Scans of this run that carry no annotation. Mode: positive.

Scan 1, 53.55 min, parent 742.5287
VERY STRONG (over 70%):
184.0734
STRONG (30 to 70%):
601.5103
MEDIUM (10 to 30%):
146.9818 / 313.2739 / 314.2773 / 537.4879 / 559.4693 / 683.4625
WEAK (up to 10%):
315.2802 / 599.5040 / 600.5068 / 742.5339

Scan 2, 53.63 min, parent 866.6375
VERY STRONG (over 70%):
809.6607
STRONG (30 to 70%):
682.7300
MEDIUM (10 to 30%):
656.6625 / 807.7201 / 808.6389 / 849.6140
WEAK (up to 10%):
271.1844 / 323.7168 / 529.3497 / 546.6498 / 569.1957 / 606.0214 / 657.5992 / 660.6531 / 668.8101 / 673.8062 / 681.9999 / 771.7952 / 780.6561 / 782.7482 / 783.3845 / 785.4848 / 799.0153 / 810.3897 / 811.7819 / 831.8896 / 832.7721 / 850.6903

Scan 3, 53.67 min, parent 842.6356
VERY STRONG (over 70%):
657.6764
MEDIUM (10 to 30%):
183.9693 / 656.6795 / 784.7292
WEAK (up to 10%):
631.7077 / 655.7275 / 783.6021 / 824.7247

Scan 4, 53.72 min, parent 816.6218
VERY STRONG (over 70%):
631.6102
MEDIUM (10 to 30%):
605.6141 / 675.5597
WEAK (up to 10%):
184.0016 / 757.5538 / 758.6360

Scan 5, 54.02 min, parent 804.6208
VERY STRONG (over 70%):
605.6142
MEDIUM (10 to 30%):
649.5815 / 745.5861 / 746.6221
WEAK (up to 10%):
621.5443

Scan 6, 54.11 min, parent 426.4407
VERY STRONG (over 70%):
408.3721 / 409.4609
STRONG (30 to 70%):
391.2670
MEDIUM (10 to 30%):
296.3084 / 353.6554 / 366.2373 / 418.3326
WEAK (up to 10%):
98.9272 / 112.9078 / 137.1023 / 153.0313 / 188.1634 / 196.2391 / 201.0761 / 212.0775 / 215.1882 / 217.0040 / 227.0549 / 285.2612 / 287.1050 / 300.2614 / 307.3482 / 309.1637 / 330.2739 / 338.3613 / 348.2628 / 349.3542 / 360.2060 / 362.3396 / 367.3546 / 368.2281 / 380.2843 / 384.6967 / 394.3525 / 410.1250 / 418.9510

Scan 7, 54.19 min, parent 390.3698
VERY STRONG (over 70%):
373.3705
MEDIUM (10 to 30%):
133.0949 / 169.0930 / 173.0993 / 182.1343 / 296.1310 / 308.3797 / 319.3396 / 334.3260 / 354.3703
WEAK (up to 10%):
105.0814 / 120.9555 / 152.1629 / 166.1815 / 177.0936 / 185.1872 / 221.8080 / 287.2014 / 291.2488 / 312.3342 / 355.3687

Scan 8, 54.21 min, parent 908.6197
VERY STRONG (over 70%):
768.6539 / 848.6967
STRONG (30 to 70%):
354.9910 / 504.4327 / 625.4996 / 849.7452 / 891.6180
MEDIUM (10 to 30%):
184.0109 / 348.2866 / 481.8364 / 502.4333 / 507.1768 / 520.6171 / 561.6350 / 602.6750 / 626.3295 / 629.6064 / 645.7700 / 649.7588 / 652.3408 / 738.2743 / 752.7485 / 757.5958 / 769.2811 / 783.8555 / 788.6991 / 810.6069 / 821.7874 / 850.6794 / 866.6750 / 890.7180
WEAK (up to 10%):
289.1172 / 423.3370 / 449.5472 / 530.4079 / 889.9035

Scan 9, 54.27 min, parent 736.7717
VERY STRONG (over 70%):
376.2989
STRONG (30 to 70%):
350.2907
MEDIUM (10 to 30%):
361.3212 / 369.4572 / 378.2982 / 387.3393 / 718.6349
WEAK (up to 10%):
184.0408 / 359.3266 / 364.3478 / 595.6099

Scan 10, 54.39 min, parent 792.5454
VERY STRONG (over 70%):
651.6122
MEDIUM (10 to 30%):
184.0042 / 607.6593
WEAK (up to 10%):
606.6876

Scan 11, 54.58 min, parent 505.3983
VERY STRONG (over 70%):
487.5889
STRONG (30 to 70%):
220.9604 / 283.0959 / 355.0305 / 488.5302
MEDIUM (10 to 30%):
223.0248 / 281.0529 / 417.3170 / 445.4599 / 447.5389 / 469.4053 / 486.8779
WEAK (up to 10%):
135.1295 / 189.0121 / 209.1605 / 239.0999 / 265.2465 / 277.2775 / 289.2513 / 293.3214 / 333.3454 / 339.3416 / 343.1013 / 351.3896 / 379.4436 / 407.3973 / 415.4918 / 416.4024 / 431.3904 / 439.6761 / 449.4536 / 459.4637 / 461.2740 / 477.7240 / 489.5534 / 497.0015

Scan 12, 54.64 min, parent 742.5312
VERY STRONG (over 70%):
601.5811
MEDIUM (10 to 30%):
183.9994 / 682.5733
WEAK (up to 10%):
683.5620

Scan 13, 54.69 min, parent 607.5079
VERY STRONG (over 70%):
279.2479
MEDIUM (10 to 30%):
551.3850 / 589.6171
WEAK (up to 10%):
134.9893 / 145.0697 / 211.1250 / 247.1835 / 261.2561 / 265.2417 / 266.2617 / 267.3022 / 277.3015 / 309.2028 / 495.2633

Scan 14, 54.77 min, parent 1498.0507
VERY STRONG (over 70%):
732.6207 / 766.6143
STRONG (30 to 70%):
949.6595
MEDIUM (10 to 30%):
731.7318 / 767.6660 / 780.5974 / 782.5372 / 792.6829 / 793.8016 / 950.7648
WEAK (up to 10%):
704.7852 / 714.7692 / 716.6959 / 718.9799 / 730.7304 / 746.7211 / 748.7977 / 781.7667 / 794.6774 / 806.6060 / 869.9424 / 948.3365 / 1439.1906

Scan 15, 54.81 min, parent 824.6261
VERY STRONG (over 70%):
639.6084
STRONG (30 to 70%):
184.0196 / 625.5228 / 742.6065 / 765.5923 / 766.6898
MEDIUM (10 to 30%):
184.9203 / 641.6752 / 723.6198 / 807.7247
WEAK (up to 10%):
185.9990 / 198.0478 / 261.9778 / 321.1984 / 392.7381 / 420.2905 / 425.3624 / 440.2426 / 485.8749 / 507.5789 / 619.4494 / 630.9214 / 640.5475 / 643.5656 / 656.6988 / 670.3712 / 683.6174 / 707.4680 / 726.7894 / 730.8901 / 736.8094 / 748.8848 / 761.8069 / 790.7604 / 806.6942

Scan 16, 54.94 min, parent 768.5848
VERY STRONG (over 70%):
184.0020
MEDIUM (10 to 30%):
184.9967 / 709.5442
WEAK (up to 10%):
527.4100 / 585.5616 / 626.5775 / 627.6921 / 708.5915

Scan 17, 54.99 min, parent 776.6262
VERY STRONG (over 70%):
184.0732
STRONG (30 to 70%):
385.2737 / 386.2766 / 387.2799
MEDIUM (10 to 30%):
185.0768 / 186.0777 / 390.2768 / 391.2799
WEAK (up to 10%):
95.0850 / 119.0852 / 292.2986 / 293.3022 / 392.2821

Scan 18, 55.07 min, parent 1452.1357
VERY STRONG (over 70%):
718.6759
STRONG (30 to 70%):
734.6506
MEDIUM (10 to 30%):
717.9170 / 732.7159 / 748.6442
WEAK (up to 10%):
716.6484 / 735.6432 / 901.7430 / 917.7019 / 1393.2462

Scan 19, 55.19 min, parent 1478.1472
VERY STRONG (over 70%):
718.7065 / 760.6863
MEDIUM (10 to 30%):
732.7311 / 734.6682 / 744.7339 / 774.7139
WEAK (up to 10%):
716.6643 / 717.8450 / 735.6975 / 742.7035 / 743.8107 / 748.7500 / 761.6880 / 901.7847 / 943.7693 / 1419.2089

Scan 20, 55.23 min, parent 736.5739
VERY STRONG (over 70%):
183.9840
MEDIUM (10 to 30%):
184.9749 / 185.9783

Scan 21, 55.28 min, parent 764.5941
VERY STRONG (over 70%):
184.0733
STRONG (30 to 70%):
185.0769 / 186.0776
WEAK (up to 10%):
124.9996 / 187.0812

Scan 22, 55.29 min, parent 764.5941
VERY STRONG (over 70%):
184.0312
STRONG (30 to 70%):
185.0273 / 186.0317
WEAK (up to 10%):
186.9808 / 705.6442

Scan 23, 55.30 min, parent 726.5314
VERY STRONG (over 70%):
364.2756 / 365.2554
STRONG (30 to 70%):
362.2874 / 366.2684 / 707.5728
MEDIUM (10 to 30%):
361.2729 / 363.2979 / 708.5924
WEAK (up to 10%):
601.5963 / 667.5129

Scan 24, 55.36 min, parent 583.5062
VERY STRONG (over 70%):
279.2702
MEDIUM (10 to 30%):
269.2170 / 285.3188 / 491.5431 / 565.5845
WEAK (up to 10%):
135.1490 / 149.1537 / 175.1475 / 185.1751 / 187.1427 / 201.1023 / 203.1093 / 261.3303 / 267.2981 / 271.3076 / 277.2490 / 281.2776 / 287.3198 / 351.3877 / 425.4795 / 509.6157 / 547.5631

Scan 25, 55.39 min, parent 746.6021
VERY STRONG (over 70%):
703.5765
STRONG (30 to 70%):
184.0324
MEDIUM (10 to 30%):
605.6316
WEAK (up to 10%):
184.9825 / 386.2935 / 481.3458 / 623.6285

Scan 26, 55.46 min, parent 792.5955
VERY STRONG (over 70%):
651.6277
STRONG (30 to 70%):
184.0121
MEDIUM (10 to 30%):
607.6550
WEAK (up to 10%):
504.5322 / 606.7000 / 732.6129 / 733.6654

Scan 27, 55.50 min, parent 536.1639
VERY STRONG (over 70%):
281.0511
STRONG (30 to 70%):
149.0448 / 299.0616 / 415.0367
MEDIUM (10 to 30%):
147.0656 / 221.0843 / 326.9659 / 341.0176 / 344.9764
WEAK (up to 10%):
167.0554 / 223.0636 / 225.0429 / 239.0951 / 359.0285

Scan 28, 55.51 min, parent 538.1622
VERY STRONG (over 70%):
149.0449 / 281.0512 / 283.0485 / 417.0350
STRONG (30 to 70%):
282.0516 / 299.0617 / 301.0591
MEDIUM (10 to 30%):
147.0656 / 151.0417 / 221.0845 / 223.0652 / 300.0622 / 328.9630 / 343.0153 / 346.9739 / 361.0262 / 415.0370 / 416.0373
WEAK (up to 10%):
148.0643 / 150.0437 / 167.0555 / 222.0847 / 224.0636 / 225.0586 / 239.0952 / 326.9660 / 327.9659 / 341.0173 / 342.0185 / 344.9758 / 345.9772 / 357.0673 / 359.0301 / 360.0316 / 505.1063

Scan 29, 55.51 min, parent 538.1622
VERY STRONG (over 70%):
521.1827
STRONG (30 to 70%):
505.2106
MEDIUM (10 to 30%):
281.0811 / 283.0762
WEAK (up to 10%):
282.0734 / 301.1048 / 504.3377

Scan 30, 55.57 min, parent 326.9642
VERY STRONG (over 70%):
326.9657
WEAK (up to 10%):
98.9839 / 311.9409

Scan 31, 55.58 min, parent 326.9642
VERY STRONG (over 70%):
251.1211 / 309.2977
MEDIUM (10 to 30%):
95.0913 / 283.2013
WEAK (up to 10%):
85.0680 / 87.0167 / 111.1304 / 174.9949 / 177.1609 / 183.1255 / 249.2258 / 252.0123 / 268.3329

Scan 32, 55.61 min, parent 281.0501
VERY STRONG (over 70%):
263.1969 / 264.2416
STRONG (30 to 70%):
245.2708
MEDIUM (10 to 30%):
246.2549
WEAK (up to 10%):
156.1017 / 170.1487 / 182.1392 / 207.1516 / 210.2648 / 218.2007 / 262.2557 / 267.0271

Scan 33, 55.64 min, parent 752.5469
VERY STRONG (over 70%):
365.2594
STRONG (30 to 70%):
364.2529 / 366.2670 / 388.2927 / 389.2917 / 390.2624 / 391.2590 / 734.5921
MEDIUM (10 to 30%):
362.2652 / 387.2711 / 392.2607
WEAK (up to 10%):
266.3287 / 267.2240 / 361.2823 / 363.2870 / 693.5385 / 733.6614

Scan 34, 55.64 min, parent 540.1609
VERY STRONG (over 70%):
283.0483
STRONG (30 to 70%):
149.0447 / 151.0415 / 284.0484 / 285.0456 / 301.0590
MEDIUM (10 to 30%):
147.0656 / 149.0621 / 150.0438 / 223.0799 / 281.0509 / 282.0515 / 299.0616 / 300.0617 / 302.0590 / 303.0560 / 328.9619 / 330.9605 / 343.0162 / 346.9735 / 348.9729 / 419.0333
WEAK (up to 10%):
148.0642 / 167.0551 / 209.0282 / 221.0841 / 222.0847 / 225.0596 / 329.9639 / 344.0157 / 345.0139 / 347.9732 / 361.0249 / 363.0229 / 417.0361 / 418.0344

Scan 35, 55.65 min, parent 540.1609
VERY STRONG (over 70%):
523.1514
STRONG (30 to 70%):
507.1737
MEDIUM (10 to 30%):
283.0509
WEAK (up to 10%):
282.0583 / 284.0912 / 285.0656 / 301.0454 / 506.0551

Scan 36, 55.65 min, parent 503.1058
VERY STRONG (over 70%):
149.0447 / 281.0510
STRONG (30 to 70%):
147.0655 / 299.0616 / 326.9658 / 344.9763 / 415.0366
MEDIUM (10 to 30%):
167.0553 / 221.0842 / 341.0175 / 359.0285
WEAK (up to 10%):
239.0950

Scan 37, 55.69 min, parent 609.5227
VERY STRONG (over 70%):
279.2507
MEDIUM (10 to 30%):
305.2492 / 591.6161
WEAK (up to 10%):
130.9772 / 135.0517 / 145.0572 / 161.0215 / 171.1000 / 185.1412 / 199.1242 / 201.0685 / 203.1600 / 213.1755 / 261.2421 / 269.3243 / 277.2238 / 285.2650 / 287.2358 / 311.2045 / 329.2156 / 355.2166 / 517.6033 / 535.4845

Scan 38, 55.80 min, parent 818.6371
VERY STRONG (over 70%):
183.9964 / 760.7094
STRONG (30 to 70%):
759.7756
MEDIUM (10 to 30%):
633.7616
WEAK (up to 10%):
552.4581 / 619.7161 / 632.9844 / 677.7181 / 720.8571 / 759.0963 / 800.8532

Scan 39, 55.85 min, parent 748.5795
VERY STRONG (over 70%):
183.9861
STRONG (30 to 70%):
364.2557
MEDIUM (10 to 30%):
385.2619 / 705.5577
WEAK (up to 10%):
607.5577 / 704.5311 / 730.5742

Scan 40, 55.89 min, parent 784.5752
VERY STRONG (over 70%):
146.9817
STRONG (30 to 70%):
184.0732 / 578.5221 / 600.5037
MEDIUM (10 to 30%):
579.5259 / 601.5070
WEAK (up to 10%):
147.9851 / 468.2570 / 577.5182 / 599.5002 / 724.4971 / 725.4999

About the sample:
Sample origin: Homo sapiens
Instrument: LTQ Orbitrap Velos
Preparation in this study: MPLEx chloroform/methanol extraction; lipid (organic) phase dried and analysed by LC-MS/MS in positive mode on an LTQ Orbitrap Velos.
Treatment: MERS-CoV delta35 mutant infection
Method: lipidomics, positive mode
Time: 7 hours
Material: Calu-3 2B4 cells
Project: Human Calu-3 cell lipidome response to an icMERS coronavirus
